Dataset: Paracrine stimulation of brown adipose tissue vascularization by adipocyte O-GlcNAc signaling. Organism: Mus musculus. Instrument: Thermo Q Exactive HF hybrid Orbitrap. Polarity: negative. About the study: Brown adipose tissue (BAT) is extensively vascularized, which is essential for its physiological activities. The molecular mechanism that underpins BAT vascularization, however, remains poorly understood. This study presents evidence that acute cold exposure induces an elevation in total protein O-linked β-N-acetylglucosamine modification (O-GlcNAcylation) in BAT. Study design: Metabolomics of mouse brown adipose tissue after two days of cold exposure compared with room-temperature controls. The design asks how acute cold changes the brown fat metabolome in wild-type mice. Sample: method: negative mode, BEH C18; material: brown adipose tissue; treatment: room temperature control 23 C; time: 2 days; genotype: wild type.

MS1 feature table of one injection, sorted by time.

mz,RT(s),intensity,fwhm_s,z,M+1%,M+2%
356.9403,671,6.0e4,49,-,-,-
306.9189,671,3.0e4,52,-,-,-
170.9443,671,1.8e4,48,-,-,-
254.9885,671,1.6e4,58,-,-,-
94.9251,671,1.5e4,28,-,-,-
115.9966,671,1.2e4,32,-,-,-
459.3265,672,1.2e5,5,1,35,-
800.5479,672,7.8e4,8,1,47,12
260.9578,672,3.5e4,26,-,-,-
166.9825,672,2.1e4,121,-,-,-
192.9706,672,1.2e4,28,-,-,-
396.9328,673,2.2e4,25,-,-,-
152.9783,673,2.0e4,27,-,-,-
92.9280,673,1.8e4,47,-,-,-
346.9116,673,1.8e4,47,-,-,-
226.9659,673,1.2e4,54,-,-,-
699.5189,676,1.6e4,24,-,-,-
637.5903,677,4.8e4,22,-,-,-
816.5363,677,2.2e4,8,-,-,-
143.0350,677,1.9e4,5,-,-,-
1030.5253,677,1.5e4,9,-,-,-
894.5513,678,1.7e5,9,1,54,15
505.3317,678,3.2e4,13,-,-,-
91.8425,678,3.0e4,7,-,-,-
884.5230,678,1.3e4,9,1,61,45
962.5396,678,6.4e4,9,1,53,17
527.2890,678,2.2e4,5,1,30,-
925.5241,679,1.7e4,9,-,-,-
738.5101,680,2.3e5,8,1,44,10
806.4987,680,3.0e4,9,1,53,-
638.5937,680,1.9e4,20,-,-,-
143.0349,680,1.8e4,4,-,-,-
553.4939,680,2.4e4,6,1,32,-
142.9963,680,1.3e4,83,-,-,-
762.5119,681,7.4e4,11,1,52,-
874.4876,681,1.1e4,10,1,53,-
302.9848,681,1.2e4,4,-,-,-
789.5516,684,1.5e4,11,-,-,-
143.0349,684,2.0e4,4,-,-,-
788.5481,685,3.3e4,11,-,-,-
479.3226,685,2.3e4,5,-,-,-
807.5882,685,1.9e4,12,-,-,-
1008.5413,686,1.5e4,11,1,53,-
760.5325,686,1.3e4,15,1,48,-
940.5559,686,5.7e4,12,1,50,-
872.5674,687,1.3e5,13,1,48,-
747.5678,687,1.3e5,8,1,50,11
716.5260,687,3.5e4,13,1,48,-
815.5559,687,2.5e4,8,1,42,-
794.5510,687,2.3e4,12,1,51,29
89.3998,687,2.0e4,10,-,-,-
862.5391,687,1.6e4,12,-,-,-
505.3318,688,1.8e5,4,1,38,7
143.0348,688,1.6e4,3,-,-,-
736.5209,688,1.2e4,4,-,-,-
311.2953,690,1.6e4,6,-,-,-
750.5331,690,1.5e4,8,1,62,-
143.0349,691,1.7e4,2,-,-,-
880.6018,693,2.8e4,13,-,-,-
143.0349,694,1.5e4,3,-,-,-
878.5956,695,1.6e5,13,1,58,-
946.5841,696,3.0e4,15,1,62,22
337.3110,696,2.8e4,5,1,22,-
131.0714,696,2.1e4,168,-,-,-
793.5516,696,3.1e4,12,-,-,-
925.5240,696,1.6e4,6,-,-,-
609.5594,697,2.8e5,14,1,35,9
599.5291,697,5.0e4,16,1,40,-
626.5493,697,4.8e4,14,1,41,-
875.5217,697,1.2e4,8,1,50,-
859.5343,698,8.8e4,14,-,-,-
87.8401,698,3.8e4,10,-,-,-
926.5166,699,6.2e4,15,1,58,18
601.5253,699,1.5e4,14,-,-,-
87.9515,699,1.2e4,11,-,-,-
858.5309,699,1.8e5,14,-,-,-
860.5374,699,2.6e4,15,-,-,-
848.5025,699,2.1e4,13,1,47,-
143.0350,699,1.8e4,7,-,-,-
916.4882,699,1.2e4,13,1,46,-
684.2745,700,1.3e4,14,-,-,-
213.1496,700,1.2e4,152,-,-,-
994.5051,701,1.6e4,13,1,61,-
724.5311,702,1.8e4,27,1,53,-
541.3047,702,1.3e4,7,-,-,-
383.3529,702,1.5e4,5,-,-,-
146.9661,703,5.8e4,47,-,-,-
143.0350,703,1.7e4,6,-,-,-
495.3031,703,1.2e4,5,1,42,-
459.3266,704,1.8e5,5,1,30,6
770.5164,704,2.6e4,8,1,57,-
129.0194,704,1.8e4,8,-,-,-
165.9791,704,2.3e5,52,-,-,-
396.9329,707,1.6e4,18,-,-,-
610.5437,707,1.2e4,11,1,47,-
129.0194,709,2.1e4,9,-,-,-
278.9239,709,2.1e4,16,-,-,-
776.5482,711,4.6e4,8,1,45,-
328.9454,711,2.9e4,19,-,-,-
143.0350,712,1.8e4,13,-,-,-
192.9706,712,1.2e4,22,-,-,-
99.0064,712,4.4e4,93,-,-,-
84.9907,714,2.3e4,101,-,-,-
940.5557,714,2.2e4,32,-,-,-
966.5709,714,1.6e4,12,1,44,-
129.0194,715,1.8e4,11,-,-,-
720.4997,716,4.0e4,9,1,44,-
918.5508,716,3.3e4,9,1,52,-
742.5414,716,2.9e4,14,-,-,-
185.1183,717,1.6e4,155,-,-,-
817.5048,717,1.6e4,5,1,54,-
850.5647,717,1.7e5,9,1,55,24
986.5390,717,1.5e4,10,1,60,-
747.5201,718,1.0e5,11,-,-,-
898.4861,718,3.6e4,8,-,-,-
830.4980,718,9.7e4,8,1,52,13
84.7254,718,1.5e4,7,-,-,-
743.5446,718,1.4e4,16,-,-,-
899.4898,720,1.7e4,10,-,-,-
816.5578,720,1.5e4,12,-,-,-
583.5140,720,1.8e4,8,-,-,-
769.5065,721,1.8e4,5,-,-,-
582.5108,722,5.2e4,9,-,-,-
572.4821,722,1.6e4,8,-,-,-
856.6025,724,3.6e4,15,1,23,-
746.5151,724,1.8e4,10,-,-,-
143.0350,724,2.2e4,6,-,-,-
903.5208,725,2.3e4,13,-,-,-
990.5700,725,1.8e4,12,1,57,-
854.5961,725,2.4e5,13,1,55,-
768.5494,725,8.5e4,13,-,-,-
922.5820,725,4.7e4,14,1,56,16
970.5057,725,1.4e4,12,1,49,-
279.2293,727,1.3e4,4,-,-,-
834.5294,727,1.1e5,14,1,54,-
902.5175,727,4.0e4,15,-,-,-
143.0350,727,1.8e4,8,-,-,-
85.1734,727,1.8e4,11,-,-,-
769.5518,727,1.6e4,15,-,-,-
824.5003,727,1.3e4,12,1,59,-
953.5417,730,3.0e4,8,1,55,-
449.3122,731,1.7e5,9,-,-,-
232.0436,732,3.1e5,7,-,-,-
769.5063,732,2.4e4,6,-,-,-
450.3156,733,3.6e4,9,1,15,-
232.0436,734,3.1e5,4,-,-,-
894.5514,737,4.7e4,9,1,56,19
962.5395,737,2.2e4,8,1,50,-
826.5631,737,2.8e5,9,1,50,13
876.5804,737,2.0e4,13,1,58,-
143.0350,737,1.8e4,5,-,-,-
874.4860,738,1.3e4,7,1,42,-
738.5102,739,2.6e5,10,1,47,11
806.4987,739,3.6e4,8,1,45,-
232.0436,739,2.8e5,6,-,-,-
856.5154,739,8.8e4,9,1,51,-
924.5014,739,2.6e4,8,1,56,-
87.6161,739,1.5e4,7,-,-,-
129.0194,740,1.9e4,43,-,-,-
143.0349,740,1.6e4,3,-,-,-
361.1630,742,2.1e4,133,-,-,-
1034.5563,744,1.3e4,12,-,-,-
861.5540,744,1.0e5,9,1,46,15
966.5708,744,6.8e4,12,1,57,17
820.5660,744,3.2e4,13,1,53,-
830.6415,744,1.3e4,11,-,-,-
888.5543,745,1.6e4,12,1,58,36
769.5062,745,1.2e4,5,-,-,-
232.0436,746,2.7e5,15,-,-,-
898.5827,746,2.3e5,13,1,50,14
92.2905,746,7.2e4,12,-,-,-
810.5302,746,3.5e4,21,1,44,-
92.4019,746,2.3e4,12,-,-,-
207.6504,746,1.9e4,12,-,-,-
847.5866,747,1.2e4,13,1,53,-
143.0350,747,1.7e4,13,-,-,-
569.3373,748,1.5e4,7,1,41,-
742.5415,749,2.7e5,16,1,45,11
89.1759,752,9.8e4,5,-,-,-
793.5374,753,1.4e4,11,-,-,-
89.2873,753,3.4e4,9,-,-,-
870.5519,754,2.3e5,13,1,48,14
89.1759,754,1.0e5,5,-,-,-
200.6426,754,2.5e4,10,-,-,-
714.5105,755,3.0e5,10,1,44,10
165.0194,755,2.6e5,5,-,-,-
792.5327,756,2.4e4,11,-,-,-
938.5378,756,6.6e4,14,1,49,-
786.5325,756,2.5e4,9,1,47,-
860.5223,756,1.5e4,12,-,-,-
819.5539,756,1.2e4,10,-,-,-
1006.5258,756,1.2e4,22,1,47,-
782.4989,757,2.9e4,11,1,48,-
130.0874,759,9.1e4,38,-,-,-
894.5515,759,1.3e4,14,-,-,-
232.0436,760,2.9e5,4,-,-,-
852.5807,761,5.4e4,12,1,53,-
830.4982,761,1.6e4,11,1,50,-
920.5664,761,1.2e4,10,1,58,-
900.5019,762,2.3e4,8,-,-,-
859.5348,762,1.7e4,12,-,-,-
832.5137,763,5.3e4,10,1,56,-
143.0350,763,1.7e4,8,-,-,-
774.5409,764,1.6e4,8,-,-,-
922.5832,764,1.3e4,14,1,58,-
901.5050,764,1.1e4,8,-,-,-
858.5312,764,2.7e4,13,-,-,-
379.1560,764,2.1e4,13,-,-,-
232.0436,765,3.0e5,5,-,-,-
793.5617,765,1.9e4,10,-,-,-
835.5333,765,1.5e4,14,-,-,-
99.0064,766,3.2e4,14,-,-,-
773.5376,766,3.1e4,10,-,-,-
880.6114,766,2.2e4,12,1,50,-
393.1716,766,1.8e4,14,-,-,-
407.1873,766,1.2e4,13,-,-,-
856.5152,767,2.4e4,11,1,48,-
104.9539,767,2.1e4,14,-,-,-
792.5584,767,3.9e4,10,-,-,-
834.5301,767,2.8e4,12,-,-,-
856.6079,768,1.8e4,13,-,-,-
166.9824,768,1.4e4,13,-,-,-
527.4462,769,2.5e4,10,1,44,-
896.5673,769,2.3e4,5,1,49,-
157.0119,769,1.1e5,120,-,-,-
828.5791,769,1.1e5,5,1,56,-
201.0380,769,1.8e4,4,-,-,-
119.0350,769,1.7e4,110,-,-,-
100.9336,770,1.8e5,4,-,-,-
248.9603,770,1.6e5,12,1,4,-
115.9207,770,1.3e5,4,-,-,-
174.0020,770,1.1e5,4,-,-,-
180.9731,770,9.4e4,13,-,-,-
316.9478,770,8.6e4,10,-,-,-
288.9527,770,6.5e4,15,-,-,-
220.9654,770,6.3e4,12,-,-,-
356.9403,770,3.8e4,12,-,-,-
384.9352,770,2.9e4,7,-,-,-
424.9277,770,2.5e4,4,-,-,-
740.5265,770,2.3e4,4,-,-,-
771.5218,770,2.3e4,4,1,51,-
254.9885,770,1.9e4,5,-,-,-
101.9337,770,1.8e4,4,-,-,-
238.9315,770,1.8e4,11,-,-,-
197.9632,770,1.7e4,3,-,-,-
144.9235,770,1.7e4,4,-,-,-
306.9189,770,1.7e4,7,-,-,-
452.9224,770,1.5e4,4,-,-,-
133.9918,770,1.4e4,16,-,-,-
322.9760,770,1.3e4,4,-,-,-
116.9209,770,1.3e4,6,-,-,-
110.9758,770,1.2e5,14,-,-,-
145.0507,770,8.0e4,4,1,6,-
130.9443,770,4.6e4,6,-,-,-
328.9454,770,2.1e4,12,-,-,-
265.9503,770,1.2e4,3,-,-,-
254.9167,771,1.3e5,4,-,-,-
186.9295,771,1.2e5,4,-,-,-
322.9042,771,7.8e4,3,-,-,-
216.9093,771,5.8e4,2,-,-,-
117.0194,771,4.7e4,6,-,-,-
260.8730,771,4.6e4,2,-,-,-
225.0615,771,4.4e4,6,-,-,-
390.8917,771,3.7e4,3,-,-,-
238.8912,771,3.3e4,2,-,-,-
343.9948,771,3.0e4,7,-,-,-
181.9378,771,2.8e4,4,-,-,-
195.0510,771,2.5e4,5,-,-,-
396.8481,771,2.4e4,2,-,-,-
271.9068,771,2.4e4,4,-,-,-
111.0078,771,2.0e4,6,-,-,-
260.9578,771,1.8e4,13,-,-,-
138.9708,771,1.5e4,2,-,-,-
270.8905,771,1.5e4,3,-,-,-
339.8943,771,1.5e4,3,-,-,-
430.8841,771,1.3e4,4,-,-,-
189.0769,771,1.3e4,41,-,-,-
133.0143,772,5.7e4,4,-,-,-
147.0300,772,4.2e4,8,-,-,-
132.0303,772,3.7e4,3,-,-,-
98.9559,772,3.2e4,2,-,-,-
308.0985,772,2.7e4,5,-,-,-
328.8606,772,2.7e4,2,-,-,-
205.0353,772,2.4e4,5,-,-,-
112.9373,772,2.3e4,3,-,-,-
103.0037,772,2.0e4,10,-,-,-
362.8967,772,1.5e4,3,-,-,-
118.9421,772,1.4e4,5,-,-,-
115.0208,772,1.3e4,23,-,-,-
115.0037,772,1.3e4,7,-,-,-
191.0198,772,1.8e5,4,1,6,-
88.9880,772,4.5e4,7,-,-,-
196.9761,772,1.5e4,3,-,-,-
152.9782,772,1.3e4,19,-,-,-
96.9696,773,7.0e4,3,-,-,-
122.9696,773,1.9e4,3,-,-,-
78.9590,773,2.5e4,19,-,-,-
165.0236,773,1.8e4,10,-,-,-
165.0230,773,1.5e4,10,-,-,-
354.9246,774,2.9e4,7,-,-,-
490.8992,774,1.6e4,6,-,-,-
246.9445,774,1.5e4,7,-,-,-
133.0507,774,1.4e4,11,-,-,-
254.9262,774,3.9e4,9,-,-,-
322.9136,774,3.2e4,8,-,-,-
286.9370,774,3.1e4,5,-,-,-
218.9497,774,3.0e4,7,-,-,-
390.9011,774,2.1e4,7,-,-,-
165.0154,774,1.5e4,14,-,-,-
98.9719,774,1.3e4,5,-,-,-
422.9120,775,1.8e4,6,-,-,-
162.8936,775,1.3e4,18,-,-,-
129.9758,776,2.6e5,9,-,-,-
102.9568,776,6.3e4,11,-,-,-
119.9470,776,6.4e4,20,-,-,-
164.9571,776,2.4e4,17,-,-,-
249.9967,777,2.8e4,12,-,-,-
174.9561,777,9.7e4,9,-,-,-
121.9441,778,2.1e4,16,-,-,-
226.9659,779,1.2e4,16,-,-,-
310.9308,782,1.3e4,14,-,-,-
166.0227,782,1.0e5,9,-,-,-
181.9473,785,1.5e4,26,-,-,-
158.9786,785,5.2e4,15,-,-,-
145.0507,786,1.7e4,4,-,-,-
137.0245,787,2.1e4,14,-,-,-
75.0087,787,1.0e5,6,-,-,-
248.9092,789,1.2e4,29,-,-,-
145.0507,789,2.1e4,9,-,-,-
130.9923,790,7.8e4,11,-,-,-
101.0244,790,7.7e4,4,-,-,-
134.8948,790,2.7e4,27,-,-,-
75.0087,791,1.3e5,4,-,-,-
171.9106,792,1.4e4,36,-,-,-
146.9661,793,2.9e5,32,-,-,-
94.0298,793,1.4e4,27,-,-,-
101.0244,794,7.6e4,2,-,-,-
112.9857,795,9.7e4,2,-,-,-
122.0248,795,9.3e4,12,-,-,-
126.9051,796,8.6e4,447,-,-,-
101.0244,797,7.7e4,2,-,-,-
75.0087,798,2.3e5,7,-,-,-
112.9857,798,9.0e4,11,-,-,-
101.0244,798,7.8e4,3,-,-,-
145.0507,799,1.4e4,8,-,-,-
75.0087,801,2.4e5,3,-,-,-
130.0874,801,9.2e4,18,-,-,-
161.0457,801,8.2e4,9,-,-,-
130.9923,802,8.1e4,12,-,-,-
101.0244,802,7.9e4,6,-,-,-
175.9687,802,1.2e4,43,-,-,-
88.9880,802,1.2e5,7,-,-,-
160.9762,804,1.5e4,55,-,-,-
130.9837,805,2.0e4,60,-,-,-
179.0561,805,1.3e4,8,-,-,-
158.9786,807,9.6e4,9,-,-,-
112.9857,809,7.8e4,2,-,-,-
121.0296,812,2.1e5,10,-,-,-
126.9051,813,1.8e5,62,-,-,-
88.9880,813,1.5e5,15,-,-,-
112.9857,813,8.0e4,3,-,-,-
105.0193,813,5.4e4,85,-,-,-
179.0561,813,1.3e4,3,-,-,-
200.9653,813,1.2e4,31,-,-,-
161.0456,813,7.6e4,5,-,-,-
101.0244,814,8.0e4,8,-,-,-
159.9794,815,1.3e4,56,1,16,-
101.0244,816,8.1e4,2,-,-,-
116.0717,816,5.5e4,50,-,-,-
99.9258,816,2.9e4,101,-,-,-
130.0874,816,8.1e4,3,-,-,-
146.9614,816,5.5e4,28,-,-,-
122.0248,818,8.9e4,12,-,-,-
101.0244,818,8.1e4,5,-,-,-
130.0874,818,8.5e4,18,-,-,-
161.0457,818,8.0e4,6,-,-,-
130.9923,819,8.1e4,19,-,-,-
179.0561,819,1.3e4,8,-,-,-
158.9787,820,9.0e4,8,-,-,-
112.9857,820,7.6e4,3,-,-,-
145.0507,820,1.5e4,18,-,-,-
121.0296,821,1.7e5,12,-,-,-
101.0244,822,8.3e4,7,-,-,-
112.9857,823,7.7e4,10,-,-,-
75.0087,824,2.8e5,3,-,-,-
145.0507,824,1.4e4,7,-,-,-
146.9661,826,2.3e5,6,-,-,-
146.9614,826,6.6e4,10,-,-,-
179.0561,828,1.4e4,7,-,-,-
147.0300,828,1.2e4,16,-,-,-
146.9614,829,6.7e4,3,-,-,-
208.9364,830,1.7e4,28,-,-,-
158.9787,832,7.6e4,10,-,-,-
112.9857,832,7.5e4,3,-,-,-
179.0561,833,1.4e4,20,-,-,-
122.0248,836,9.3e4,7,-,-,-
124.0404,836,5.7e4,10,-,-,-
145.0507,836,1.6e4,9,-,-,-
146.9614,837,6.7e4,10,-,-,-
130.9923,838,8.4e4,12,-,-,-
